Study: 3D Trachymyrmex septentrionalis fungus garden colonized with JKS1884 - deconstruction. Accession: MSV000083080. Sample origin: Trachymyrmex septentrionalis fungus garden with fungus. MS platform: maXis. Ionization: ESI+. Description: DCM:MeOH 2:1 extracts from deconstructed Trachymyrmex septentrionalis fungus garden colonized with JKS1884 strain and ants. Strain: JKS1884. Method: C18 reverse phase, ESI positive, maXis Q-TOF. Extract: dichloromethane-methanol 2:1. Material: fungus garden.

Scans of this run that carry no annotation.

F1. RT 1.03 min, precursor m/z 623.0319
strong (>30%): 623.0313 540.0054 477.9893 558.0171
medium (5-30%): 393.9691 475.9943 455.9877 413.9753 415.9722 541.0078

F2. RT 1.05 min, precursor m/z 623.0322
strong (>30%): 540.0059 623.0329 477.9894 558.0176
medium (5-30%): 475.9928 393.9708 455.9877 413.9758 415.9713 541.0091

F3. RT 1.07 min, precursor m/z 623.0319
strong (>30%): 540.0060 623.0317 477.9891 558.0163
medium (5-30%): 393.9703 475.9939 455.9873 413.9766 415.9717 541.0080

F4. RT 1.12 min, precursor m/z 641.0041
strong (>30%): 602.0212
medium (5-30%): 622.0323 249.0901 519.9860 152.0457 539.9989 619.9567 538.0079 552.2032 243.2008

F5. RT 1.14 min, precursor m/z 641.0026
strong (>30%): 602.0278
medium (5-30%): 603.0290 581.9990 540.0110 301.1895 337.2108 427.1427 638.6129 389.9678 389.1543

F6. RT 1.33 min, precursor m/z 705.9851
strong (>30%): 644.0151 705.9828
medium (5-30%): 602.0110 685.9803 645.0333 622.0397 603.0294 645.0015 643.9476 645.9604

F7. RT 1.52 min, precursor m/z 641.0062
strong (>30%): 602.0263
medium (5-30%): 603.0392 641.0074 582.0256 518.0046 400.1812 308.9947 630.9669 319.9999 345.0223

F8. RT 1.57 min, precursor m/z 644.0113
strong (>30%): 602.0264
medium (5-30%): 582.0212 617.9731 562.0059 518.0057 107.9649 479.9830 333.0166 331.2222 540.0059

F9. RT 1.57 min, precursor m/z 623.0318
strong (>30%): 540.0060 623.0315 477.9891 558.0159
medium (5-30%): 393.9702 475.9932 455.9874 413.9770 415.9740 331.9531

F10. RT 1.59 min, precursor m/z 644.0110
strong (>30%): 644.0106 602.0266
medium (5-30%): 637.9847 517.9970 582.0137 603.0132 417.0075 191.9684 541.0685 455.9803

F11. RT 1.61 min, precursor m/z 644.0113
strong (>30%): 644.0093 602.0226
medium (5-30%): 539.9957 393.9781 582.0091 640.9640 518.0027 637.9888 639.9739 252.0871

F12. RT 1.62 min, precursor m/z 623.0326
strong (>30%): 623.0312 540.0054 477.9893 558.0170
medium (5-30%): 475.9940 393.9688 455.9881 413.9766 415.9701 331.9522

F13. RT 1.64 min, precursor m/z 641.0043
strong (>30%): 602.0200
medium (5-30%): 622.0201 603.0028 582.0284 540.0085 367.0471 459.1002 518.0028 562.0258

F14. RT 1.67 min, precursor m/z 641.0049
strong (>30%): 602.0281
medium (5-30%): 603.0240 582.0187 539.9979 622.0305 301.1222 539.0191 211.0736 474.0934 604.0138

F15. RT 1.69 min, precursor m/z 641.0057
strong (>30%): 602.0232
medium (5-30%): 603.0196 540.0091 370.8739 582.0150 355.1934 123.9954 427.0760 125.9855 270.0056

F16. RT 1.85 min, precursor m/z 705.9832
strong (>30%): 644.0109 705.9818
medium (5-30%): 602.0250 645.0156 685.9879 518.0294 214.0130 677.9891 601.9612 703.9897

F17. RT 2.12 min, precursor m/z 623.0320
strong (>30%): 540.0057 623.0320 477.9893 558.0156
medium (5-30%): 475.9935 393.9700 455.9860 413.9761 331.9529 415.9712

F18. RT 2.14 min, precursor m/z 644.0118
strong (>30%): 644.0139 602.0173
medium (5-30%): 542.0035 582.0355 205.0596 540.0122 173.0119 561.6105 581.9418 329.9919

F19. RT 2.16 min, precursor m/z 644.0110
strong (>30%): 644.0077 602.0258
medium (5-30%): 562.0181 582.0383 539.9968 637.9745 603.0266 639.9738 267.9738 340.9773

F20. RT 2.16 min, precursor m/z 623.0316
strong (>30%): 540.0059 623.0323 477.9890 558.0155
medium (5-30%): 475.9929 393.9703 455.9877 413.9755 415.9734 541.0070

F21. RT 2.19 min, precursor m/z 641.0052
strong (>30%): 602.0202
medium (5-30%): 603.0317 622.0169 601.9479 518.0107 583.0187 604.0334
weak (<5%): 477.9849 582.0073 459.2076

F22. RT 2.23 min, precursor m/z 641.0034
strong (>30%): 602.0217 641.0031
medium (5-30%): 603.0298 582.0081 168.0213 540.0099 630.9954 412.1025 167.1110 602.9885

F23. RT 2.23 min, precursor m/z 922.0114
strong (>30%): 922.0109
medium (5-30%): 303.0989 622.0262 790.0019
weak (<5%): 301.0839 537.9124 729.8040 303.2344 340.9054

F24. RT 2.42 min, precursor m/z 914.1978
strong (>30%): 293.1713 644.0127
medium (5-30%): 291.1554 294.1702 292.1531 295.1938
weak (<5%): 398.0408 293.0981 291.0670 309.1613

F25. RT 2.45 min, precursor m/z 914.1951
strong (>30%): 293.1712
medium (5-30%): 294.1752 291.1592 644.0099 295.1882 645.0033
weak (<5%): 622.0480 536.9020 693.6033 292.1639

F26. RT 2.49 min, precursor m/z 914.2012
strong (>30%): 293.1718
medium (5-30%): 644.0096 294.1723 291.1538
weak (<5%): 295.1771 645.0154 292.1578 301.0668

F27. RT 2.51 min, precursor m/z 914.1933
strong (>30%): 293.1715
medium (5-30%): 294.1738 644.0166 291.1551
weak (<5%): 295.1799

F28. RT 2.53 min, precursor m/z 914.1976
strong (>30%): 293.1720
medium (5-30%): 294.1726 644.0143 291.1552
weak (<5%): 295.1835 301.0680

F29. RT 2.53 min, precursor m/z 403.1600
strong (>30%): 220.0959
medium (5-30%): 166.0517 221.0973 224.0560
weak (<5%): 178.0487 248.0917 247.1013 99.0698 144.0984 222.1006

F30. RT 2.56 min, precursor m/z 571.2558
strong (>30%): 301.0730 293.1734
medium (5-30%): 294.1744 302.0770 303.0660 291.1559 226.0345
weak (<5%): 146.0676 275.1541 112.0886

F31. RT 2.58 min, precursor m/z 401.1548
strong (>30%): 220.0961
medium (5-30%): 224.0591 144.1023 181.1343 209.1278 221.0996 383.1437
weak (<5%): 166.0451 213.0702 169.0645

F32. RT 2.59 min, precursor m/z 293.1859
strong (>30%): 202.1074 145.0496
medium (5-30%): 102.0919 123.1156 128.1066 193.1413 228.1201 203.1152
weak (<5%): 291.1559 241.0664

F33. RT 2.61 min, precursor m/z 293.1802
strong (>30%): 202.1067 102.0914
medium (5-30%): 123.1173 145.0491 203.1121 284.1851 291.1558 124.1203 228.1185 193.1402

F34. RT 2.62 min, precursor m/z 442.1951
strong (>30%): 206.0803 178.0488
medium (5-30%): 442.1971 220.0974 207.0842
weak (<5%): 179.0517 357.1777 198.0938 311.1720 221.0959

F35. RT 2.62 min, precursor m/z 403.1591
strong (>30%): 220.0960
medium (5-30%): 221.1017 213.0739 258.0854 224.0548
weak (<5%): 209.1294 144.0983 248.0947 166.0419 383.1405

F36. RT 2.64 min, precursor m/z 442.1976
strong (>30%): 206.0801 178.0488
medium (5-30%): 442.1933 207.0853 220.0958 357.1805 179.0511 264.1253 246.1091 221.0995

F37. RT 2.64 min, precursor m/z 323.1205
strong (>30%): 178.0503
medium (5-30%): 179.0544 210.0381 206.0471 163.1468 223.0409 191.0818 205.0633 154.0861
weak (<5%): 193.1275

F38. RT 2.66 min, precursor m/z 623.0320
strong (>30%): 540.0046 623.0318 477.9880 558.0164
medium (5-30%): 475.9934 393.9695 455.9850 413.9764 415.9725 541.0078

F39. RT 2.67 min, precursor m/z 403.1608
strong (>30%): 220.0963
medium (5-30%): 224.0549 209.1268 221.0979 192.0666 144.1024 248.0905
weak (<5%): 225.0579 178.0479 337.1969

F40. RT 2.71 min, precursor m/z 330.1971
strong (>30%): 237.1338 261.1338 284.0912
medium (5-30%): 166.0585 279.1453 209.1364 110.0738 233.1392 213.1228 174.0852

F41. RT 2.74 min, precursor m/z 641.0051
strong (>30%): 602.0265
medium (5-30%): 603.0338 492.1122 213.1207 541.1777 343.1594 171.1568 352.0336 604.0168 407.2108

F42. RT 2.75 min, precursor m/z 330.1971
strong (>30%): 237.1339 261.1355 166.0602 233.1382 284.0911 213.1217 220.1100 279.1406 116.0708
medium (5-30%): 110.0704

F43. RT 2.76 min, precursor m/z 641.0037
strong (>30%): 602.0275
medium (5-30%): 603.0233 518.0143 293.1792 213.1213 282.0917 549.0468 294.1663 622.0068 245.0502

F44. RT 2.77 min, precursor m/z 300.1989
strong (>30%): 144.1007 202.1067 216.1227 142.0847 245.1490
medium (5-30%): 123.1171 159.0682 143.0957 203.1127 250.1510

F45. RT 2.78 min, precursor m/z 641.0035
strong (>30%): 602.0269
medium (5-30%): 293.1750 582.0292 457.9844 429.1957 492.2294 213.1219 313.1446 215.1336 427.0925

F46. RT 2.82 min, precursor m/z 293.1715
strong (>30%): 293.1691
medium (5-30%): 275.1589 276.1673 103.0966 191.0908 202.1067 131.0055 247.0469 204.1131 177.1263

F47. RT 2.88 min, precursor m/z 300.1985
strong (>30%): 202.1073 102.0904 216.1224
medium (5-30%): 123.1177 143.1172 145.0502 159.0665 203.1091 193.1408 217.1261

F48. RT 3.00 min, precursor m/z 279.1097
strong (>30%): 236.0550 279.1087
medium (5-30%): 237.0585 233.1332 259.1750 238.0594 277.1801 202.1049 105.0689 145.0484

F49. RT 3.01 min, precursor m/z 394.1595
strong (>30%): 218.0435 192.0645 166.0850
medium (5-30%): 235.0680 166.0511 232.0939 331.1308 193.0700 219.0505 263.0665

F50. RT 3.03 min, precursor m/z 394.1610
strong (>30%): 218.0440 192.0649 166.0484
medium (5-30%): 166.0852 331.1308 219.0470 193.0671 263.0639 235.0755 110.0250

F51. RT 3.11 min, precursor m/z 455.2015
strong (>30%): 178.0862 296.1111 132.0793
medium (5-30%): 278.0985 297.1143 179.0910 291.1728
weak (<5%): 105.0704 120.0822 250.1114

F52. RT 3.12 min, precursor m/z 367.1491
strong (>30%): 208.0595
medium (5-30%): 178.0466 190.0470 209.0603 218.0463 234.1105
weak (<5%): 120.0786 207.1127 219.0545 337.1989

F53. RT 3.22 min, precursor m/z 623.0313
strong (>30%): 540.0051 623.0314 477.9879 558.0160
medium (5-30%): 393.9699 475.9931 455.9849 415.9716 413.9765 331.9522

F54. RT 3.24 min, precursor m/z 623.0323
strong (>30%): 540.0059 623.0325 477.9894 558.0188
medium (5-30%): 475.9929 455.9873 393.9694 415.9724 413.9769 331.9519

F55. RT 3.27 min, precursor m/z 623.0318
strong (>30%): 540.0064 623.0323 477.9895 558.0164
medium (5-30%): 475.9932 393.9702 455.9864 413.9767 415.9716 541.0093

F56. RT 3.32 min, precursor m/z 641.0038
strong (>30%): 602.0193 603.0222
medium (5-30%): 203.0422 213.1255 622.0304 509.0935 582.0272 221.0972 172.0863 619.9443

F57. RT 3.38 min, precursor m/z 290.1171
strong (>30%): 236.0555 242.0533 290.1180 271.0894 262.0838 233.0470
medium (5-30%): 243.0592 234.0540 282.0962
weak (<5%): 235.0431

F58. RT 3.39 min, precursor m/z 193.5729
strong (>30%): 154.0349 135.0442 182.0655 164.0595 173.0644 136.0272
medium (5-30%): 155.0461 95.0881 134.9416 109.0288

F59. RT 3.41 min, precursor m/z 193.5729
strong (>30%): 135.0433 107.0487 182.0678
medium (5-30%): 97.0273 127.0214 163.0196 150.0576 132.0480 149.0985 171.0549

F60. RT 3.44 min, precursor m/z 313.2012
strong (>30%): 146.1167 100.1123 309.1233
medium (5-30%): 200.1432 291.1104 188.1402 190.0506 226.0816 310.1281 228.1416

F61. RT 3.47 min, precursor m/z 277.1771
strong (>30%): 178.0503 277.1773 234.1116 166.0503
weak (<5%): 192.0590 133.0630 123.0439 258.1798 105.0735 247.0310

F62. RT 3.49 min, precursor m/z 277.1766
strong (>30%): 277.1755 178.0502 234.1112 166.0490
medium (5-30%): 123.0439 192.0662 259.1667 148.0388
weak (<5%): 193.0705 95.0526

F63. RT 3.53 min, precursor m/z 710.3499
strong (>30%): 385.1505 248.0925 220.0975 498.2323 386.1512
medium (5-30%): 213.1212 357.1545 499.2338 221.0979 710.3596

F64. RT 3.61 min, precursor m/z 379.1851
strong (>30%): 220.0965 234.1139
medium (5-30%): 178.0498 166.0503 221.1051 235.1156
weak (<5%): 107.0510

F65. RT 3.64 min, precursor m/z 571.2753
strong (>30%): 234.1127
medium (5-30%): 262.1120 235.1176 275.0854 310.1719 374.1417 233.1226 174.0516 213.1208 356.9652

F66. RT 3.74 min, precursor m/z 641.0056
strong (>30%): 602.0266
medium (5-30%): 641.0048 603.0394 540.0083 213.1224 99.0837 231.1181 213.0224 197.1248 293.1384

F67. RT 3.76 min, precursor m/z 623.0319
strong (>30%): 540.0062 623.0327 477.9898 558.0168
medium (5-30%): 393.9720 475.9931 455.9878 413.9763 415.9731 541.0080

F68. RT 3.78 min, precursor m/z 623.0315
strong (>30%): 540.0059 623.0328 477.9888 558.0166
medium (5-30%): 475.9946 455.9868 393.9695 413.9754 415.9720 541.0115

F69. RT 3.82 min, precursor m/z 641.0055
strong (>30%): 602.0269 213.1254
medium (5-30%): 603.0241 393.9657 560.1226 365.1990 431.1270 99.9886 173.1260 372.0855

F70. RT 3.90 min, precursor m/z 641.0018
strong (>30%): 602.0258
medium (5-30%): 268.1017 603.0266 519.9905 277.1806 107.0486 189.0718 214.1705 582.0052 214.1431

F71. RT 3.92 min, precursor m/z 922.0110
strong (>30%): 922.0045
medium (5-30%): 238.0929 622.0489 101.0584 472.4074
weak (<5%): 442.1925 418.1738 679.0219 828.1984 318.1234

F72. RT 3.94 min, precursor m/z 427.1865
strong (>30%): 234.1119 266.0818 178.0495
medium (5-30%): 267.0851 235.1169 192.0653 179.0526 236.0559
weak (<5%): 268.0980 166.0500

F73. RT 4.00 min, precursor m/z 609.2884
strong (>30%): 609.2864 512.2365
medium (5-30%): 369.1778 415.1829 513.2454 213.1169 235.1065 259.1625 166.1635 302.0976

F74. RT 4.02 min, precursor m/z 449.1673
strong (>30%): 336.0853
medium (5-30%): 337.0896 136.0601 338.0907 318.0674 362.1758 316.0936 133.1074 349.1405 177.0162

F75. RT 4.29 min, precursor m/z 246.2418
strong (>30%): 246.2410
medium (5-30%): 228.2306 202.2176 106.0900 229.2404 102.0895 239.1120 149.0609
weak (<5%): 192.0667 97.0706

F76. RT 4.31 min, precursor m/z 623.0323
strong (>30%): 540.0047 623.0320 477.9888 558.0163
medium (5-30%): 475.9932 393.9695 455.9863 413.9768 415.9717 541.0076

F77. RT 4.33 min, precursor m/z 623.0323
strong (>30%): 540.0066 623.0324 477.9897 558.0189
medium (5-30%): 393.9691 475.9935 455.9870 415.9722 413.9778 541.0095

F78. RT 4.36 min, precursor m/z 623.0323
strong (>30%): 623.0317 540.0056 477.9892 558.0178
medium (5-30%): 393.9698 455.9872 475.9940 413.9762 415.9710 331.9528

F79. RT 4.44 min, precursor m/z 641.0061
strong (>30%): 602.0214
medium (5-30%): 147.0416 109.0658 603.0430 197.0448 353.2270 475.1441 535.0561 221.1579 246.0974

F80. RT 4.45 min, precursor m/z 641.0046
strong (>30%): 602.0217
medium (5-30%): 518.0071 338.1953 268.0996 575.3107 540.0016 483.2011 251.0879 277.1576 302.1412

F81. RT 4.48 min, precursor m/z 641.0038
strong (>30%): 602.0212
medium (5-30%): 268.0881 603.0229 297.1009 538.2516 147.0450 518.0041 622.0185 220.1029 215.0194

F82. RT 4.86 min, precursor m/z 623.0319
strong (>30%): 540.0061 623.0322 477.9899 558.0154
medium (5-30%): 393.9693 475.9928 455.9856 413.9760 415.9730 331.9537

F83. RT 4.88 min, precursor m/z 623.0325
strong (>30%): 540.0054 623.0318 477.9894 558.0164
medium (5-30%): 393.9713 475.9933 455.9869 415.9728 413.9759 331.9523

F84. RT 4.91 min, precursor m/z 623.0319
strong (>30%): 623.0325 540.0052 477.9896 558.0157
medium (5-30%): 475.9931 393.9703 455.9875 413.9754 415.9724 541.0066

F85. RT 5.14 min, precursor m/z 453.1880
strong (>30%): 453.1845
medium (5-30%): 140.0651 226.0592 166.0879 241.1937 349.1700 367.1734 245.1235 349.4166 150.0682

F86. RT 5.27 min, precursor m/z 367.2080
strong (>30%): 207.0984
medium (5-30%): 221.1125 224.1271 208.1000 205.1207 333.2053 279.1219 334.1995
weak (<5%): 367.2065 170.1180

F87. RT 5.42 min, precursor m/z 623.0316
strong (>30%): 540.0057 623.0320 477.9889 558.0156
medium (5-30%): 475.9933 393.9682 455.9872 413.9781 415.9713 331.9549

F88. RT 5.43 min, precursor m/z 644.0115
strong (>30%): 331.1865 332.1898
medium (5-30%): 644.0089 333.1956 335.2159 602.0131
weak (<5%): 387.1468 363.2118 335.1953 365.1585

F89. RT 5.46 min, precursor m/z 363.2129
strong (>30%): 363.2124
medium (5-30%): 202.1121 331.1763 359.2438 234.0842 124.9955 337.2024 134.0815 288.0956 170.1025

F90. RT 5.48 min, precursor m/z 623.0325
strong (>30%): 540.0062 623.0346 477.9895 558.0173
medium (5-30%): 393.9710 455.9876 475.9919 415.9724 413.9753 331.9537

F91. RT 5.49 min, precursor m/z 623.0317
strong (>30%): 540.0051 623.0312 477.9879 558.0157
medium (5-30%): 475.9923 393.9705 455.9857 413.9756 415.9717 541.0051

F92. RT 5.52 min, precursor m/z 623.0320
strong (>30%): 540.0056 623.0311 477.9883 558.0172
medium (5-30%): 475.9933 455.9866 393.9710 413.9762 415.9710 541.0084

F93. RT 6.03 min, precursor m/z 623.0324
strong (>30%): 540.0062 623.0339 477.9895 558.0172
medium (5-30%): 455.9879 475.9937 393.9701 415.9711 413.9742 541.0082

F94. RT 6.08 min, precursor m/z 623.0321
strong (>30%): 623.0326 540.0059 477.9890 558.0172
medium (5-30%): 475.9919 455.9859 393.9716 413.9766 415.9724 541.0113

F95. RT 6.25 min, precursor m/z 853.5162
strong (>30%): 440.2530 612.4064 355.1980 381.2478 653.3627 613.4141 809.4601 296.1941 256.1252 724.3923

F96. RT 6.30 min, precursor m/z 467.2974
strong (>30%): 467.2979
medium (5-30%): 465.2737 339.1843 174.0583
weak (<5%): 115.0680 279.1023 148.0813 175.1325 235.1275 148.1182

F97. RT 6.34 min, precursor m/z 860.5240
strong (>30%): 440.2496 355.1953 612.4078 667.3690 184.0734 381.2469
medium (5-30%): 441.2524 256.1266 296.1968 668.3750

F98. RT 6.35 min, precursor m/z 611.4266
strong (>30%): 317.2084
medium (5-30%): 318.2117 211.1431 296.1986
weak (<5%): 183.1508 215.1742 324.2361 325.2335 343.2148 369.1993

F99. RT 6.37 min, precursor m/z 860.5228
strong (>30%): 626.4241 440.2490 653.3615 355.1945 381.2485
medium (5-30%): 296.1961 256.1286 627.4290 809.4508 724.4043

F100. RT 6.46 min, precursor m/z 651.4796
strong (>30%): 337.2332 177.1236
medium (5-30%): 338.2372 195.1352 319.2216 195.0982 166.0962 353.1948 178.1268 207.0991

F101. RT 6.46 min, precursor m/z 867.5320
strong (>30%): 440.2491 355.1971 626.4220 667.3777 381.2497 454.2625 296.1966
medium (5-30%): 612.4058 823.4683 627.4242

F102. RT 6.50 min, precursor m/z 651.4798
strong (>30%): 207.0984
medium (5-30%): 337.2339 208.1023
weak (<5%): 338.2373 319.2230 353.1972

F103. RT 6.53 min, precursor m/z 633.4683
strong (>30%): 319.2227 341.2059
medium (5-30%): 353.1962 207.0986 371.2115 320.2247 335.1727 319.1312 184.0731 231.0908

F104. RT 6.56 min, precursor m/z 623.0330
strong (>30%): 540.0057 623.0329 477.9893 558.0159
medium (5-30%): 475.9917 455.9866 393.9686 415.9725 413.9763 331.9528

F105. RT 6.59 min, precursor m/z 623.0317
strong (>30%): 540.0060 623.0322 477.9896 558.0178
medium (5-30%): 475.9944 393.9708 455.9862 413.9751 415.9731 331.9523

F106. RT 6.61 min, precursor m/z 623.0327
strong (>30%): 540.0052 623.0317 477.9889 558.0185
medium (5-30%): 393.9691 475.9926 455.9873 415.9715 413.9748 541.0061

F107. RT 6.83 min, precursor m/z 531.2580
strong (>30%): 531.2597
medium (5-30%): 375.1685 319.1067 377.1824
weak (<5%): 529.3517 263.0495 137.0594 376.1723 213.1286 149.0912

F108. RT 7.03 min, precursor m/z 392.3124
strong (>30%): 262.1780
medium (5-30%): 263.1743 209.1343 227.1384 133.0912 374.3015 228.1466 171.1283 119.0897
weak (<5%): 195.1205

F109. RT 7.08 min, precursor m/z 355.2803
strong (>30%): 338.3773 296.3311
medium (5-30%): 339.3802 355.2794 297.3333
weak (<5%): 100.1115 282.3178 117.0722

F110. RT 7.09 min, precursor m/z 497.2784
strong (>30%): 497.2788 441.2156
medium (5-30%): 442.2211 395.2150 396.2197 494.5720 495.5666 408.2584 202.1061
weak (<5%): 303.1785

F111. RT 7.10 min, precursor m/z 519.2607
strong (>30%): 519.2579
medium (5-30%): 251.0475 363.1670 307.1038 419.2211
weak (<5%): 517.3506 95.0866 364.1781 419.2546 473.3368

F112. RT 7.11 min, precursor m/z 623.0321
strong (>30%): 540.0052 623.0326 477.9885 558.0153
medium (5-30%): 475.9933 393.9686 455.9881 415.9713 413.9775 331.9514

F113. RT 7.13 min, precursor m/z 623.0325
strong (>30%): 540.0054 623.0316 477.9899 558.0147
medium (5-30%): 475.9910 393.9696 455.9854 415.9733 413.9757 541.0067

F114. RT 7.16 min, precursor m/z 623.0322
strong (>30%): 540.0068 623.0328 477.9895 558.0155
medium (5-30%): 393.9702 475.9918 455.9856 415.9727 413.9770 331.9531

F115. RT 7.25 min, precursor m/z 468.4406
strong (>30%): 368.3512 311.2928 468.4394
medium (5-30%): 369.3549 312.2959 328.3221 102.0919
weak (<5%): 123.1149 329.3254 313.2920

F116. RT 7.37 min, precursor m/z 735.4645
strong (>30%): 184.0723
medium (5-30%): 185.0766 435.2345 423.2327 335.2163 333.2056 487.2632 575.3511 463.2658 407.2390

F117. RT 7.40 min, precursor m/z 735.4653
strong (>30%): 451.3166 184.0727 452.3200 447.2340
medium (5-30%): 461.2496 607.3456 453.3228 575.3508 445.2556 448.2362

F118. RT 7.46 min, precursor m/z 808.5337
strong (>30%): 184.0723
medium (5-30%): 599.5032 352.1509 491.3691 180.1378 600.5145 278.1112 337.2716 296.1269 245.2224
